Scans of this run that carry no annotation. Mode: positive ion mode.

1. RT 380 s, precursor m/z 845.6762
> 40 %: m/z 758.568
10–40 %: m/z 184.073
≤ 10 %: m/z 787.596

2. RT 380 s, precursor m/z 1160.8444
> 40 %: m/z 758.567; 780.552; 1160.858
10–40 %: m/z 184.073; 721.457; 759.569; 781.550; 782.575; 784.580; 784.607; 804.561; 805.562; 806.583
≤ 10 %: m/z 830.571

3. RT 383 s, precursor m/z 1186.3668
> 40 %: m/z 780.554; 784.587; 806.568; 808.586; 830.570; 1186.355
10–40 %: m/z 184.072; 746.569; 758.570; 782.572; 785.601; 804.553; 807.565
≤ 10 %: m/z 781.557

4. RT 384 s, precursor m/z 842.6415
> 40 %: m/z 784.586
10–40 %: m/z 184.073; 842.634

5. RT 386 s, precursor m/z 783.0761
> 40 %: m/z 184.073
≤ 10 %: m/z 124.998; 185.076; 758.567; 759.572; 780.552; 781.564; 783.076

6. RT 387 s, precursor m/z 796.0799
> 40 %: m/z 184.072; 784.584; 785.589
10–40 %: m/z 747.495; 796.078
≤ 10 %: m/z 601.515; 623.501; 624.505; 748.499; 786.594; 794.044

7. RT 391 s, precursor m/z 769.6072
> 40 %: m/z 580.539
10–40 %: m/z 579.534; 752.550
≤ 10 %: m/z 184.072; 628.531

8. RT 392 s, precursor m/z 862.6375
> 40 %: m/z 806.571; 862.632
10–40 %: m/z 184.073
≤ 10 %: m/z 219.172; 553.349; 780.561; 800.522

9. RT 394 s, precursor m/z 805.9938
> 40 %: m/z 184.073; 784.588
10–40 %: m/z 623.502; 747.496; 785.597
≤ 10 %: m/z 601.522; 746.489; 756.584; 781.563; 783.583; 786.602; 796.586; 797.585; 797.608

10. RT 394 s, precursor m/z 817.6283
> 40 %: m/z 184.072; 676.536; 734.575; 759.575
10–40 %: m/z 185.076; 757.556; 808.591; 809.591; 810.597
≤ 10 %: m/z 479.350; 758.550; 806.571; 807.562; 814.977

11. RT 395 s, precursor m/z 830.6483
> 40 %: m/z 772.587
10–40 %: m/z 184.072; 647.501; 771.495

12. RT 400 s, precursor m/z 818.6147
> 40 %: m/z 760.587; 818.617
10–40 %: m/z 184.073

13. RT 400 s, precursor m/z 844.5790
> 40 %: m/z 761.588
10–40 %: m/z 184.073; 760.591
≤ 10 %: m/z 661.515; 786.596

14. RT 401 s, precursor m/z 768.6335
> 40 %: m/z 184.073; 760.587
10–40 %: m/z 627.533
≤ 10 %: m/z 579.536; 766.138

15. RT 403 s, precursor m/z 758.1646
> 40 %: m/z 184.073
≤ 10 %: m/z 124.998; 185.077

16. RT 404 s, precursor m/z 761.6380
> 40 %: m/z 184.072; 185.074
10–40 %: m/z 124.999; 759.164
≤ 10 %: m/z 86.097; 184.856; 184.961; 496.338; 497.343; 505.346; 578.523

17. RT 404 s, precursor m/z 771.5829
> 40 %: m/z 760.586
10–40 %: m/z 184.073; 723.489
≤ 10 %: m/z 185.077; 577.522; 599.505; 761.584

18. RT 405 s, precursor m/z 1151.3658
> 40 %: m/z 760.585; 782.568
10–40 %: m/z 1151.366
≤ 10 %: m/z 184.073; 599.489; 723.489; 761.596; 783.572; 783.595

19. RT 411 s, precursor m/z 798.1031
> 40 %: m/z 786.602; 787.604
10–40 %: m/z 184.073
≤ 10 %: m/z 146.981; 185.075; 603.542; 625.516; 626.531; 749.511; 749.537; 750.507; 750.538; 788.605

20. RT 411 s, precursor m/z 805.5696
> 40 %: m/z 805.574
10–40 %: m/z 502.326; 787.620
≤ 10 %: m/z 184.075; 264.279; 506.352; 506.370; 603.533; 607.572; 624.571; 625.574; 663.423; 786.610; 788.619

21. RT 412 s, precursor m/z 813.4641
> 40 %: m/z 184.073; 185.076
10–40 %: m/z 186.078
≤ 10 %: m/z 124.999; 187.080; 811.016

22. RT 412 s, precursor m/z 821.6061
> 40 %: m/z 810.602; 821.614
10–40 %: m/z 184.073; 649.518; 773.514; 811.612
≤ 10 %: m/z 194.059; 628.547; 650.522; 774.514; 808.583; 809.609; 813.615

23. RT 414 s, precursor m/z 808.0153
> 40 %: m/z 184.073; 625.516; 749.510; 786.602; 787.605
10–40 %: m/z 603.538; 788.610
≤ 10 %: m/z 146.981; 185.076; 805.995

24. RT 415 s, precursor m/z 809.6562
> 40 %: m/z 184.073; 626.522; 750.515; 786.602
10–40 %: m/z 604.535; 625.517; 749.510
≤ 10 %: m/z 146.982; 649.517; 773.514; 787.604; 807.008

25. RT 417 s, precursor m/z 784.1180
> 40 %: m/z 184.073
≤ 10 %: m/z 185.076; 758.567; 760.579; 782.092

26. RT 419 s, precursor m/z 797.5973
> 40 %: m/z 184.072; 608.569
10–40 %: m/z 614.521; 738.513; 780.585; 786.604
≤ 10 %: m/z 185.077; 592.536; 607.565; 749.510

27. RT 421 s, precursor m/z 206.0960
> 40 %: m/z 149.020; 150.026; 164.949; 171.100
10–40 %: m/z 104.992; 122.030; 170.964; 189.086
≤ 10 %: m/z 62.928; 188.105

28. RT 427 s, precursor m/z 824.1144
> 40 %: m/z 184.073
10–40 %: m/z 812.621; 813.622; 824.109
≤ 10 %: m/z 185.076; 640.536; 762.615; 765.599; 765.628; 776.534; 821.980

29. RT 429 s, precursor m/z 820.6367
> 40 %: m/z 762.604; 820.632
10–40 %: m/z 184.073

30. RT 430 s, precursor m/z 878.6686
> 40 %: m/z 820.624; 878.667
10–40 %: m/z 184.072; 763.608
≤ 10 %: m/z 534.533; 552.528; 762.604; 777.572; 818.500

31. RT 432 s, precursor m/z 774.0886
> 40 %: m/z 184.073; 762.602; 763.609
10–40 %: m/z 725.516; 774.096
≤ 10 %: m/z 185.077; 579.531; 601.521; 602.516; 612.609; 726.517; 764.607

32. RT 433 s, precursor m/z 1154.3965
> 40 %: m/z 762.605; 784.589; 1154.382
10–40 %: m/z 878.590
≤ 10 %: m/z 184.075; 574.505; 601.534; 725.511; 785.603; 811.625; 816.530; 866.572; 1124.311; 1137.744

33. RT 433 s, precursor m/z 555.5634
> 40 %: m/z 537.535
10–40 %: m/z 264.268; 265.273; 266.275
≤ 10 %: m/z 253.275; 254.275; 267.280; 282.288; 283.280; 284.285; 519.531; 535.525; 536.532

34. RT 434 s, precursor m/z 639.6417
> 40 %: m/z 639.636
10–40 %: m/z 88.113; 534.525
≤ 10 %: m/z 264.267; 270.278; 312.304; 510.192; 510.275; 516.522; 552.535; 566.251; 622.318; 622.360; 622.427

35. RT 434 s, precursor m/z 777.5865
> 40 %: m/z 385.273; 386.278; 392.292; 393.298; 636.540
≤ 10 %: m/z 294.321; 295.318; 307.299; 466.325; 508.282; 509.292; 635.544; 759.553; 775.086

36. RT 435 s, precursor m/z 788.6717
> 40 %: m/z 184.073
10–40 %: m/z 786.105
≤ 10 %: m/z 86.097; 125.000; 184.962; 504.346; 524.372; 605.556

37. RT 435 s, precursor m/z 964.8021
> 40 %: m/z 574.516; 964.798
10–40 %: m/z 413.269

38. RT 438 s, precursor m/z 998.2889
> 40 %: m/z 998.292
10–40 %: m/z 355.070; 371.102; 429.090; 445.116; 579.536; 720.553; 963.267
≤ 10 %: m/z 281.051; 297.082; 341.016; 503.112; 720.517; 810.594

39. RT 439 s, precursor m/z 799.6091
> 40 %: m/z 184.073; 788.615
10–40 %: m/z 751.523; 764.514; 765.526
≤ 10 %: m/z 185.076; 194.057; 391.290; 392.288; 606.557; 627.534; 758.518; 775.588; 789.630

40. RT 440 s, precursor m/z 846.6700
> 40 %: m/z 788.618; 846.659
10–40 %: m/z 184.073
≤ 10 %: m/z 764.517

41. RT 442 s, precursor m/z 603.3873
> 40 %: m/z 128.952; 279.119; 324.335; 603.395
10–40 %: m/z 88.111; 88.121

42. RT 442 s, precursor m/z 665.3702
> 40 %: m/z 567.263; 623.328; 665.373
10–40 %: m/z 605.316
≤ 10 %: m/z 159.080; 215.143; 259.075; 271.208; 279.110; 297.125; 315.136; 335.178; 361.091; 511.208

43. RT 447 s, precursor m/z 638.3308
> 40 %: m/z 621.311
10–40 %: m/z 509.186; 565.247; 638.338
≤ 10 %: m/z 223.048; 279.114; 335.176; 369.352; 453.127

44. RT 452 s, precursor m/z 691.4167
> 40 %: m/z 413.267
10–40 %: m/z 301.141; 691.418

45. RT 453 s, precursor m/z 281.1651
> 40 %: m/z 149.023; 150.026; 151.028
10–40 %: m/z 207.092; 281.165
≤ 10 %: m/z 121.028; 122.030; 123.035; 205.088; 206.087

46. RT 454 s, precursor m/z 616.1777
> 40 %: m/z 616.179
10–40 %: m/z 557.163
≤ 10 %: m/z 498.157; 599.467

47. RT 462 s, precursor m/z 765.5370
> 40 %: m/z 102.128; 580.542; 664.457
10–40 %: m/z 552.358; 579.524; 607.412; 608.400; 663.437; 663.469
≤ 10 %: m/z 101.109; 103.134; 496.262; 552.324; 607.383

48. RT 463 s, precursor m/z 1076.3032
> 40 %: m/z 1076.305
10–40 %: m/z 685.447; 686.458; 1041.296
≤ 10 %: m/z 355.068; 357.065; 371.107; 373.096; 413.269; 446.125; 448.110; 686.424; 1016.638; 1041.230

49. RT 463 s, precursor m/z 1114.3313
> 40 %: m/z 1114.343
10–40 %: m/z 810.650; 835.671
≤ 10 %: m/z 59.066; 184.073; 809.656

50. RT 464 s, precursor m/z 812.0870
> 40 %: m/z 184.073; 752.582; 787.674; 788.674; 809.654
10–40 %: m/z 626.593; 628.587; 652.600; 750.588; 753.544; 776.582
≤ 10 %: m/z 751.592; 776.610; 777.580

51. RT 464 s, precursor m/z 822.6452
> 40 %: m/z 822.640
10–40 %: m/z 809.647
≤ 10 %: m/z 184.073; 626.587; 652.602; 750.577; 763.557; 776.559; 776.602; 810.652; 820.038

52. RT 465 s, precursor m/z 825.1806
> 40 %: m/z 184.072; 813.683; 814.688
10–40 %: m/z 653.603; 776.592; 777.592; 825.174
≤ 10 %: m/z 185.075; 652.589; 652.617; 766.562; 812.635; 813.623; 815.658

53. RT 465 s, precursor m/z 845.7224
> 40 %: m/z 787.669
10–40 %: m/z 184.072; 845.717
≤ 10 %: m/z 666.636

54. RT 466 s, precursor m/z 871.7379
> 40 %: m/z 813.685
10–40 %: m/z 184.073; 871.738

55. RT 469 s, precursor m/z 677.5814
> 40 %: m/z 617.179
10–40 %: m/z 579.537; 677.588
≤ 10 %: m/z 59.062; 558.172; 616.168

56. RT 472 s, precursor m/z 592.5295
> 40 %: m/z 322.274
10–40 %: m/z 575.579
≤ 10 %: m/z 314.333

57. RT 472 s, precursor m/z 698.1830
> 40 %: m/z 638.153; 698.182
10–40 %: m/z 521.139; 594.175; 656.172
≤ 10 %: m/z 425.335; 579.153

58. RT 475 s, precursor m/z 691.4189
> 40 %: m/z 413.267
10–40 %: m/z 301.142; 691.413

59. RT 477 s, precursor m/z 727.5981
> 40 %: m/z 686.435
10–40 %: m/z 59.062; 449.363; 667.470
≤ 10 %: m/z 337.230; 369.355; 449.337; 607.595; 616.177; 669.588; 685.442; 710.653

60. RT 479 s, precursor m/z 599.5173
> 40 %: m/z 599.513
10–40 %: m/z 59.062; 231.098
≤ 10 %: m/z 133.064; 209.078; 413.277

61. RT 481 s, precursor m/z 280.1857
> 40 %: m/z 149.023; 150.026
10–40 %: m/z 206.089
≤ 10 %: m/z 121.027; 122.032; 205.086

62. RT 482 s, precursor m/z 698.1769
> 40 %: m/z 638.162; 698.181
10–40 %: m/z 521.139; 594.173; 656.168
≤ 10 %: m/z 498.159; 551.506; 583.545

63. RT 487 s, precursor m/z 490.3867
> 40 %: m/z 100.111
≤ 10 %: m/z 102.129; 107.072; 109.075

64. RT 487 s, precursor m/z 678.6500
> 40 %: m/z 678.655
10–40 %: m/z 580.541; 618.174
≤ 10 %: m/z 59.064; 247.201; 279.169; 535.312; 602.600; 617.183; 643.550; 643.645; 661.451; 661.484; 661.543

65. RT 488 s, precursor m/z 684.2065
> 40 %: m/z 684.204
10–40 %: m/z 341.019; 429.089
≤ 10 %: m/z 147.067; 207.031; 221.081; 281.051; 295.104; 355.072; 400.994; 445.120; 638.168; 643.285; 667.431

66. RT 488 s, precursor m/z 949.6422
> 40 %: m/z 949.647
10–40 %: m/z 219.172; 876.559; 932.610
≤ 10 %: m/z 199.073; 255.136; 311.201; 559.510; 708.350; 708.371; 714.447; 764.427; 820.493; 946.619

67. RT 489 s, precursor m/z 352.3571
> 40 %: m/z 74.098; 352.357
≤ 10 %: m/z 279.098; 335.233

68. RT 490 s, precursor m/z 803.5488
> 40 %: m/z 184.073; 413.267; 803.541
≤ 10 %: m/z 185.076; 743.455

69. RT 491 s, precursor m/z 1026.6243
> 40 %: m/z 1026.640
≤ 10 %: m/z 575.513; 643.520; 778.621; 779.612; 837.669; 837.698; 838.701; 906.639; 966.607; 966.675; 982.569; 995.684; 996.475

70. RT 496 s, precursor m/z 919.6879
> 40 %: m/z 837.683; 919.685
10–40 %: m/z 778.607
≤ 10 %: m/z 654.619

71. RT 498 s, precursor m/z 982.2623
> 40 %: m/z 982.262
10–40 %: m/z 355.069; 371.100
≤ 10 %: m/z 281.051; 297.086; 341.016; 429.087; 429.109; 445.119; 503.103; 519.144; 778.613; 837.676; 922.412

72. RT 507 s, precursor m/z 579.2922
> 40 %: m/z 301.141
10–40 %: m/z 579.294

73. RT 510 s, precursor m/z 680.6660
> 40 %: m/z 663.454; 680.667
10–40 %: m/z 495.266; 551.329; 607.387
≤ 10 %: m/z 59.062; 439.203; 604.602; 662.643

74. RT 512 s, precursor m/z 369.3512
> 40 %: m/z 369.351
10–40 %: m/z 164.955; 266.978; 301.137
≤ 10 %: m/z 88.112; 89.116; 121.104; 147.115; 151.145; 161.127; 192.962; 215.188; 259.241; 299.283

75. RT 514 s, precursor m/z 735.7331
> 40 %: m/z 735.732
10–40 %: m/z 88.112
≤ 10 %: m/z 184.074; 264.270; 370.355; 612.598; 630.584; 630.595; 630.617; 639.165; 648.633; 718.515; 727.551

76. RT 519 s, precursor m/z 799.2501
> 40 %: m/z 799.251
10–40 %: m/z 391.285
≤ 10 %: m/z 59.062; 149.022; 150.027; 167.033; 184.072; 279.161; 280.165; 392.287; 521.490; 737.444; 755.454; 796.714

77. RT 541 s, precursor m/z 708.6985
> 40 %: m/z 708.694
≤ 10 %: m/z 59.062; 88.112; 264.268; 411.351; 429.252; 430.242; 593.519; 632.636; 648.908; 650.633; 673.568; 691.484; 691.685

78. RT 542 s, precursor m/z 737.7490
> 40 %: m/z 737.750
10–40 %: m/z 88.111; 579.536; 632.634; 702.570; 720.526
≤ 10 %: m/z 59.061; 178.998; 431.283; 432.283; 650.651; 684.558; 702.620; 720.593

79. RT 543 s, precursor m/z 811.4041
> 40 %: m/z 811.407
10–40 %: m/z 709.383
≤ 10 %: m/z 184.073

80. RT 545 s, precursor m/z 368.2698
> 40 %: m/z 88.112; 89.116; 368.266
≤ 10 %: m/z 90.119; 102.091; 199.967; 266.974; 323.312

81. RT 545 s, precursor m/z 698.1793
> 40 %: m/z 638.160; 698.178
10–40 %: m/z 521.141; 594.169; 656.172

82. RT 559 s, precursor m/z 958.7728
> 40 %: m/z 680.622
10–40 %: m/z 301.141; 958.776

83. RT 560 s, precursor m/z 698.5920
> 40 %: m/z 698.598
10–40 %: m/z 638.160
≤ 10 %: m/z 369.353; 370.352; 371.358; 425.377; 498.156; 522.141; 594.172; 639.165; 656.163; 656.180; 681.487; 681.620

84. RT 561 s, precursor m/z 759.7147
> 40 %: m/z 102.129; 184.072; 640.638
10–40 %: m/z 102.092; 185.075; 337.250; 360.355
≤ 10 %: m/z 100.112; 337.233; 413.277; 681.634; 697.600

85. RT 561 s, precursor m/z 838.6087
> 40 %: m/z 778.590; 838.610
10–40 %: m/z 761.509
≤ 10 %: m/z 419.244; 521.260; 565.480; 680.623; 773.544; 791.557

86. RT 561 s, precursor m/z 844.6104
> 40 %: m/z 680.624; 844.617
≤ 10 %: m/z 104.994; 184.072; 186.995; 740.550; 767.599; 784.610; 786.598; 786.648

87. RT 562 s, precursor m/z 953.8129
> 40 %: m/z 640.626
10–40 %: m/z 279.160; 675.665
≤ 10 %: m/z 149.026; 205.090; 296.188; 360.353; 578.523; 639.644; 658.621; 846.551; 876.602; 893.520; 893.552

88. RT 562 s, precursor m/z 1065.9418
> 40 %: m/z 391.286; 640.629
10–40 %: m/z 149.023; 310.312; 639.329; 641.585; 669.621; 675.656; 1048.863; 1048.906; 1065.939
≤ 10 %: m/z 279.162; 658.642; 681.631

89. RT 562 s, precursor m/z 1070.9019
> 40 %: m/z 413.265; 680.621; 1070.898
≤ 10 %: m/z 680.500

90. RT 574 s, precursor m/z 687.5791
> 40 %: m/z 687.569
10–40 %: m/z 369.351; 392.287
≤ 10 %: m/z 149.022; 150.027; 167.033; 168.039; 205.088; 279.158; 280.162; 319.224; 391.286; 409.314; 669.699

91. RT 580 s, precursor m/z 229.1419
> 40 %: m/z 127.957; 128.958; 169.964; 170.966; 187.991
10–40 %: m/z 64.974; 77.040; 91.054; 123.076; 154.990; 187.101; 212.169
≤ 10 %: m/z 59.059; 81.069

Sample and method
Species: Mus musculus
Sample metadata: strain: C57BL/6; treatment: high-fat diet plus streptozotocin, diet reversed to control; material: plasma; time: 24 weeks of age
Dataset: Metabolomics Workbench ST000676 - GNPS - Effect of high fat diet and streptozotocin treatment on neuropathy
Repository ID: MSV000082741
